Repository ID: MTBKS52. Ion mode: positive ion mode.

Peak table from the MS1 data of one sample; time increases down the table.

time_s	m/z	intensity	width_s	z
167	308.091	5.3e1	6	1
167	516.225	3.4e1	6	-
167	274.174	3.1e1	3	-
167	158.083	2.0e1	3	-
167	242.148	4.2e1	2	-
167	158.079	2.5e1	5	-
169	111.019	2.7e1	12	-
171	132.101	5.0e1	3	1
171	204.138	2.3e1	4	-
172	383.091	2.0e1	3	-
173	189.123	6.6e1	4	-
174	231.166	7.9e1	2	-
175	360.210	5.2e1	3	-
175	247.127	3.9e1	3	-
175	186.959	3.0e1	11	-
176	229.154	4.9e1	7	-
176	342.209	4.8e1	4	-
176	243.132	8.8e1	3	-
176	335.110	7.0e1	5	-
176	135.102	3.2e1	3	-
176	614.204	3.2e1	2	-
176	314.181	2.3e1	2	-
177	168.062	2.8e1	3	-
177	318.160	4.3e1	3	-
179	235.062	2.1e1	5	-
180	128.951	3.6e1	15	-
182	261.129	3.1e1	5	-
183	128.954	4.5e1	7	-
183	111.017	2.6e1	4	-
186	253.119	7.5e1	3	-
186	272.114	2.4e1	4	-
186	116.070	2.1e1	9	-
187	375.122	2.5e1	5	-
187	157.084	2.3e1	2	-
188	158.961	7.6e1	38	-
191	223.106	4.1e1	4	-
192	146.060	6.1e1	4	-
192	159.092	2.6e1	4	-
193	249.074	4.6e1	2	-
194	411.085	6.8e1	3	-
194	443.023	2.0e1	3	-
194	267.130	6.5e1	3	-
194	111.019	2.4e1	5	-
195	743.196	2.7e1	3	-
196	743.182	3.1e1	6	-
198	128.952	3.9e1	17	-
199	441.098	5.8e1	4	-
199	222.114	3.1e1	3	-
199	375.232	2.2e1	3	-
199	419.117	3.7e1	2	-
199	170.057	2.2e1	3	-
200	171.065	3.0e1	3	-
201	604.186	2.0e1	2	-
201	205.090	3.0e1	5	-
202	581.133	4.1e1	3	-
202	190.051	3.3e1	2	-
204	551.919	5.4e1	3	3
204	561.186	3.1e1	3	-
204	600.159	2.6e1	4	-
206	395.129	3.5e1	3	-
207	444.211	3.1e1	2	-
207	147.045	4.4e1	4	-
208	147.042	4.3e1	4	-
209	316.218	3.9e1	4	-
209	197.079	2.7e1	3	-
209	381.114	2.2e1	3	-
209	377.176	2.1e1	4	-
210	113.963	5.2e1	105	-
211	186.956	2.3e1	23	-
211	344.176	2.3e1	4	-
212	130.966	4.6e1	23	-
213	702.197	8.9e1	2	-
213	671.270	6.3e1	2	-
213	127.076	5.8e1	2	-
213	457.103	4.2e1	4	-
213	236.097	3.4e1	3	-
213	541.149	2.4e1	4	-
214	743.192	9.0e1	4	-
214	117.090	7.4e1	3	-
214	163.096	6.5e1	2	-
214	342.174	3.7e1	4	-
215	293.116	5.3e1	3	-
215	377.178	4.4e1	4	-
216	1184.275	5.4e1	3	-
216	1795.355	5.3e1	3	-
216	585.989	2.5e1	3	-
217	607.600	6.7e1	4	-
217	608.598	5.1e1	3	-
217	597.143	4.5e1	5	-
217	724.051	3.1e1	4	-
217	461.108	3.0e1	3	-
218	495.291	3.3e1	4	-
219	436.172	6.3e1	10	-
219	727.199	6.6e1	3	-
220	728.213	2.4e1	4	-
221	111.019	2.9e1	29	-
221	445.215	2.1e1	3	-
221	452.169	5.0e1	3	-
221	191.140	3.6e1	3	-
222	411.191	5.1e1	4	-
222	147.044	4.8e1	4	-
223	773.212	9.6e1	4	-
223	263.137	2.8e1	8	-
223	743.197	7.1e1	8	-
223	438.189	2.1e1	3	-
224	437.197	5.9e1	3	-
225	727.200	4.5e1	3	-
225	186.957	2.1e1	13	-
225	667.838	2.7e1	3	-
226	128.954	3.2e1	4	-
226	391.192	2.3e1	4	-
227	452.162	7.4e1	3	-
227	411.157	3.1e1	3	-
227	407.180	2.1e1	6	-
227	744.196	3.1e1	6	-
227	345.215	2.2e1	4	-
228	635.078	6.3e1	6	-
228	604.131	7.0e1	6	-
228	1163.279	6.4e1	3	-
228	680.057	6.3e1	6	1
228	1216.213	5.8e1	7	-
228	406.160	5.4e1	7	-
228	607.600	5.2e1	4	-
228	405.167	3.8e1	2	-
228	318.200	2.8e1	5	-
228	1218.218	2.0e1	4	-
229	585.144	6.6e1	4	-
229	597.150	6.2e1	3	1
229	614.142	5.7e1	5	-
229	445.155	4.9e1	4	-
229	1795.348	4.3e1	6	-
229	724.058	2.5e1	6	-
229	609.109	2.9e1	6	-
229	338.548	2.6e1	4	-
230	473.243	4.6e1	4	-
231	634.052	7.9e1	4	-
231	608.099	7.5e1	4	-
231	409.182	3.5e1	4	-
231	1794.340	3.0e1	5	-
232	1214.201	9.3e1	4	1
232	635.064	6.6e1	4	-
232	1744.446	3.5e1	6	-
232	600.102	4.5e1	4	2
233	1200.230	3.3e1	3	-
233	423.157	2.3e1	3	-
233	592.104	3.5e1	3	-
233	445.108	2.8e1	3	-
234	567.357	6.5e1	4	-
234	529.131	2.5e1	4	-
234	328.028	2.9e1	2	-
235	385.122	4.8e1	4	-
235	1244.280	6.6e1	3	-
236	627.149	7.4e1	3	-
236	1277.223	5.0e1	3	-
236	1245.299	4.5e1	2	-
236	1272.212	2.7e1	3	-
236	447.084	7.0e1	3	-
236	649.120	4.3e1	4	-
237	545.031	3.7e1	4	-
237	787.203	5.5e1	3	-
238	158.959	5.5e1	4	-
238	727.202	8.0e1	4	-
238	422.159	7.9e1	3	-
238	640.268	5.8e1	5	1
239	291.173	9.5e1	3	-
239	175.148	3.7e1	3	-
239	111.019	2.2e1	12	-
240	552.288	2.5e1	3	-
240	617.129	2.1e1	4	-
241	598.156	2.7e1	3	-
241	635.286	2.5e1	4	-
242	191.142	7.7e1	3	-
242	353.195	3.5e1	2	-
242	186.955	2.0e1	4	-
242	610.260	4.7e1	4	-
242	660.797	4.6e1	3	-
242	352.164	3.4e1	3	-
243	664.071	3.2e1	2	-
244	1151.280	7.5e1	2	-
244	588.139	6.6e1	2	-
244	433.107	4.3e1	4	-
244	956.130	7.1e1	3	-
244	452.226	5.5e1	3	-
245	925.194	7.0e1	2	-
245	361.055	6.0e1	2	-
245	436.000	4.6e1	4	-
245	503.183	4.4e1	4	-
245	1037.176	3.6e1	2	-
245	475.271	3.4e1	3	-
245	679.161	2.9e1	4	-
246	431.231	2.3e1	5	-
247	612.155	8.6e1	3	1
247	841.079	6.0e1	3	-
247	322.171	7.8e1	3	-
247	919.191	5.4e1	3	-
247	840.075	4.4e1	2	-
247	113.961	3.4e1	6	-
247	950.114	3.3e1	2	-
248	471.084	9.2e1	3	-
248	151.039	5.5e1	2	-
248	141.956	2.6e1	5	-
248	375.124	5.8e1	3	-
249	691.643	4.4e1	3	-
249	1035.235	2.7e1	4	-
249	603.100	4.3e1	5	-
249	775.193	3.5e1	3	-
249	141.053	3.2e1	3	-
249	310.032	2.6e1	2	-
249	331.551	2.3e1	3	-
250	618.064	7.2e1	4	-
250	619.072	5.7e1	4	-
250	445.103	4.3e1	5	-
250	1167.238	2.9e1	3	-
250	330.548	2.5e1	3	-
250	567.332	9.2e1	4	-
250	592.109	5.3e1	4	2
251	593.124	3.9e1	4	-
251	665.070	3.6e1	4	-
252	563.202	9.1e1	2	-
252	181.048	6.0e1	3	-
252	581.142	2.7e1	7	-
253	757.206	7.2e1	6	1
253	177.055	2.6e1	4	-
253	141.959	2.5e1	17	-
253	389.166	2.4e1	6	-
255	610.253	2.6e1	4	-
255	186.954	2.1e1	5	-
256	619.137	3.8e1	5	-
257	598.744	5.0e1	5	-
257	598.589	9.4e1	4	-
257	1189.310	8.0e1	3	-
257	1785.482	5.5e1	2	-
257	633.115	4.6e1	5	-
258	1060.493	7.4e1	2	-
258	1836.397	5.3e1	4	-
258	435.214	4.3e1	4	-
258	1838.381	3.8e1	3	-
258	651.086	4.9e1	3	-
258	529.044	3.9e1	5	-
259	279.168	5.3e1	2	-
259	787.215	3.3e1	5	-
259	111.018	3.0e1	16	-
260	577.157	6.3e1	4	-
260	666.198	3.7e1	2	-
260	593.152	5.2e1	4	-
261	611.150	8.0e1	5	-
261	339.069	5.4e1	6	-
261	579.159	3.3e1	2	-
261	186.957	2.3e1	5	-
261	141.956	2.2e1	6	-
262	130.965	3.9e1	5	-
262	609.289	2.6e1	3	3
262	799.449	2.2e1	2	-
262	536.230	3.1e1	6	-
263	812.116	4.6e1	3	-
263	1568.298	3.9e1	3	-
263	179.071	9.1e1	4	-
263	1515.395	7.7e1	4	-
263	337.055	5.5e1	3	-
263	105.031	4.9e1	2	-
263	783.643	3.9e1	2	-
264	755.175	7.1e1	3	-
264	147.043	2.8e1	5	-
264	1383.361	2.9e1	2	-
264	485.224	2.4e1	3	-
264	1404.324	2.0e1	2	-
265	1381.361	8.0e1	3	-
265	373.237	3.6e1	5	-
265	625.765	9.3e1	2	-
265	1271.311	8.0e1	3	1
265	801.177	6.9e1	3	-
265	1573.402	6.6e1	2	-
265	786.192	5.5e1	3	-
265	802.194	5.0e1	4	-
265	841.120	4.5e1	5	-
265	1464.275	4.4e1	3	1
265	316.217	2.2e1	3	-
265	842.110	2.1e1	3	-
265	1467.318	2.0e1	3	-
266	785.180	5.8e1	4	-
266	1250.349	3.0e1	3	-
266	840.111	3.0e1	4	-
266	663.123	4.3e1	5	-
266	657.167	3.4e1	2	-
266	1433.323	3.4e1	3	-
266	545.189	3.2e1	3	-
266	559.047	2.1e1	3	-
267	756.161	2.1e1	3	-
268	611.158	7.0e1	15	1
268	577.145	4.9e1	6	-
268	804.418	2.8e1	3	-
268	209.084	2.3e1	4	-
269	346.233	3.3e1	4	-
269	111.017	2.8e1	3	-
269	737.402	4.4e1	4	-
270	736.740	5.3e1	4	-
270	514.898	3.3e1	4	-
271	374.222	5.6e1	4	-
271	130.969	4.3e1	3	-
271	536.224	3.7e1	4	-
271	577.155	5.2e1	7	-
271	111.020	3.5e1	12	-
271	772.358	2.1e1	2	-
272	682.134	7.8e1	3	-
272	705.117	3.8e1	4	-
272	777.085	3.4e1	3	1
272	580.164	2.5e1	3	-
272	332.215	9.1e1	4	-
272	597.169	4.6e1	6	1
272	186.959	2.6e1	6	-
273	564.351	2.0e1	3	-
273	147.043	2.7e1	3	-
274	423.121	5.0e1	4	1
274	771.686	3.3e1	3	3
274	130.966	5.4e1	6	-
274	496.216	5.2e1	4	-
274	962.289	2.7e1	3	-
276	141.961	3.2e1	8	-
276	302.201	4.9e1	3	-
276	128.953	4.5e1	16	-
276	612.160	2.9e1	3	-
276	565.147	2.7e1	3	-
276	756.312	2.4e1	6	-
277	401.159	3.7e1	4	-
277	607.169	3.0e1	3	-
278	363.137	4.2e1	3	-
278	481.228	3.8e1	4	-
278	370.242	6.4e1	5	-
278	554.226	3.4e1	3	-
278	356.223	3.3e1	4	-
278	163.130	3.2e1	4	-
279	186.958	2.4e1	6	-
279	1063.376	5.6e1	3	-
279	671.183	2.8e1	4	-
279	409.102	2.0e1	3	-
280	594.145	7.8e1	3	-
280	137.058	6.5e1	3	-
280	609.169	8.9e1	4	-
280	755.169	2.3e1	3	-
281	165.055	3.4e1	3	-
282	545.195	7.8e1	3	-
282	313.139	6.6e1	2	-
282	360.155	5.5e1	3	-
282	540.237	5.0e1	3	-
282	344.255	4.7e1	3	-
282	541.247	2.8e1	3	-
282	318.172	2.8e1	2	-
282	578.151	2.8e1	6	-
283	557.162	6.1e1	4	-
283	263.088	2.5e1	3	-
284	736.373	2.8e1	2	-
284	655.188	7.6e1	4	-
284	831.231	5.6e1	3	1
284	287.055	3.8e1	3	-
284	735.899	2.5e1	4	-
285	340.078	5.6e1	5	-
285	451.121	4.2e1	4	-
286	344.250	5.1e1	3	-
287	325.107	2.5e1	4	-
288	186.955	3.1e1	6	-
289	596.173	3.9e1	5	-
290	758.010	8.5e1	2	3
290	375.003	3.3e1	3	-
290	624.269	4.6e1	12	-
290	141.961	2.5e1	4	-
291	855.127	9.1e1	3	-
291	147.044	6.7e1	3	1
291	854.131	6.5e1	5	-
291	678.081	3.6e1	4	1
291	856.141	2.9e1	3	-
291	428.061	2.7e1	3	-
291	195.066	2.6e1	3	-
291	1571.418	9.2e1	3	1
291	800.176	4.6e1	3	-
291	815.199	4.2e1	4	-
291	833.203	3.6e1	3	-
291	812.667	2.9e1	3	-
291	1293.338	2.9e1	3	-
291	209.153	2.9e1	4	-
292	177.053	8.6e1	3	-
292	1564.335	6.0e1	4	1
292	797.653	3.1e1	4	2
292	1626.320	3.0e1	4	-
292	1533.368	2.3e1	3	-
292	782.654	2.2e1	5	-
292	1511.389	6.9e1	3	-
292	1263.325	6.3e1	3	-
292	211.130	4.9e1	3	-
293	1594.330	7.3e1	4	1
293	770.192	6.3e1	4	-
293	826.141	4.6e1	5	-
293	648.074	3.4e1	4	-
293	914.121	2.5e1	4	-
293	1597.344	2.5e1	4	-
293	774.764	6.6e1	4	-
293	785.182	3.8e1	4	-
293	413.060	3.1e1	5	-
293	769.179	2.9e1	4	-
294	624.277	3.4e1	3	-
294	414.068	2.4e1	4	-
